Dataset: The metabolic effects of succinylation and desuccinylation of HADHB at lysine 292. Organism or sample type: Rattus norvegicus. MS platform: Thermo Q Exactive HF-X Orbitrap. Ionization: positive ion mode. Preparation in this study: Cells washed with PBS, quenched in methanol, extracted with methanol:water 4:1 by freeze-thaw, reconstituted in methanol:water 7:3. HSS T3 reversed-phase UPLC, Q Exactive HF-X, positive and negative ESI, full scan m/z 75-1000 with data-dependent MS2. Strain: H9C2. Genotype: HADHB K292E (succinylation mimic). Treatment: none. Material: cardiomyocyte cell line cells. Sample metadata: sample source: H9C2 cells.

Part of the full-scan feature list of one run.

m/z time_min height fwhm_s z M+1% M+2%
111.092 3.45 5.1e5 10 - - -
102.067 3.45 4.5e5 6 - - -
505.293 3.47 1.6e6 7 - - -
826.372 3.47 1.1e6 7 - - -
472.030 3.47 8.1e5 5 - - -
149.117 3.47 7.5e5 20 - - -
199.133 3.47 7.5e5 14 - - -
549.967 3.47 7.0e5 26 - - -
142.026 3.47 5.1e5 25 - - -
395.474 3.48 2.5e6 6 2 26 -
826.578 3.48 9.9e5 4 - - -
269.136 3.48 6.9e5 14 - - -
88.113 3.48 6.9e5 17 - - -
124.059 3.48 6.4e5 35 - - -
149.016 3.48 4.4e5 14 - - -
529.288 3.49 2.3e6 7 2 61 -
387.144 3.49 1.9e6 5 - - -
153.993 3.49 8.2e5 93 - - -
631.616 3.49 8.1e5 13 - - -
549.621 3.49 8.0e5 6 - - -
195.101 3.49 7.4e5 21 - - -
372.258 3.49 5.4e5 6 - - -
181.015 3.49 4.9e5 18 - - -
307.082 3.49 4.9e5 7 - - -
123.050 3.49 4.6e5 4 - - -
89.068 3.49 4.4e5 11 - - -
395.225 3.50 3.5e6 6 2 41 -
505.494 3.50 1.7e6 9 - - -
683.720 3.50 1.5e6 6 3 119 -
468.263 3.50 7.3e5 4 - - -
708.405 3.50 6.7e5 6 - - -
631.863 3.50 6.0e5 8 - - -
161.096 3.50 5.9e5 6 - - -
133.101 3.50 5.2e5 6 - - -
158.096 3.50 5.0e5 5 - - -
184.083 3.50 4.9e5 8 - - -
213.112 3.50 4.8e5 11 - - -
139.050 3.50 4.0e5 11 - - -
375.098 3.52 2.9e6 8 1 23 -
335.107 3.52 2.6e6 9 1 23 -
564.359 3.52 2.3e6 6 - - -
579.802 3.52 2.0e6 11 2 56 -
114.038 3.52 1.8e6 10 - - -
88.277 3.52 1.1e6 9 - - -
533.298 3.52 1.1e6 5 3 116 -
128.053 3.52 1.0e6 8 - - -
95.069 3.52 8.0e5 77 - - -
531.103 3.52 7.1e5 5 - - -
88.281 3.52 6.8e5 7 - - -
229.144 3.52 6.5e5 24 - - -
98.014 3.52 6.4e5 33 - - -
154.005 3.52 4.8e5 5 - - -
209.154 3.52 4.8e5 14 - - -
111.016 3.52 4.7e5 12 - - -
163.125 3.52 4.6e5 11 - - -
160.043 3.53 5.8e6 10 - - -
577.323 3.53 3.4e6 5 3 107 -
187.045 3.53 2.2e6 115 - - -
505.696 3.53 2.0e6 7 - - -
726.435 3.53 1.5e6 5 2 87 -
174.059 3.53 1.0e6 8 - - -
270.112 3.53 8.5e5 4 - - -
89.009 3.53 7.1e5 17 - - -
112.076 3.53 6.7e5 44 - - -
263.121 3.53 6.5e5 5 - - -
171.076 3.53 6.0e5 66 - - -
740.433 3.54 1.6e6 5 2 75 -
585.647 3.54 1.1e6 7 - - -
177.112 3.54 1.1e6 21 - - -
311.122 3.54 8.8e5 8 - - -
353.168 3.54 8.7e5 7 - - -
531.300 3.54 7.6e5 10 - - -
702.771 3.54 6.9e5 5 - - -
164.143 3.54 4.7e5 5 - - -
518.629 3.55 7.4e6 5 3 81 -
558.313 3.55 1.4e6 7 - - -
583.303 3.55 1.2e6 7 - - -
439.637 3.55 8.4e5 6 - - -
257.081 3.57 3.3e6 10 1 16 -
152.016 3.57 1.6e6 9 - - -
705.872 3.57 8.8e5 5 - - -
416.095 3.57 7.2e5 5 - - -
538.163 3.57 5.4e5 19 - - -
111.025 3.57 4.5e5 8 - - -
102.533 3.57 4.4e5 23 - - -
439.839 3.58 1.0e6 5 - - -
585.813 3.58 9.7e5 6 - - -
684.208 3.58 6.9e5 8 - - -
226.097 3.58 5.7e5 11 - - -
219.175 3.58 5.4e5 19 - - -
309.181 3.59 2.1e6 5 - - -
83.066 3.59 2.0e6 12 - - -
658.356 3.59 1.6e6 6 - - -
658.211 3.59 1.1e6 5 - - -
439.439 3.59 1.0e6 5 - - -
528.633 3.59 9.8e5 5 - - -
233.117 3.59 7.3e5 60 - - -
168.124 3.59 5.3e5 11 - - -
405.010 3.59 4.6e5 5 - - -
669.764 3.60 1.8e6 5 - - -
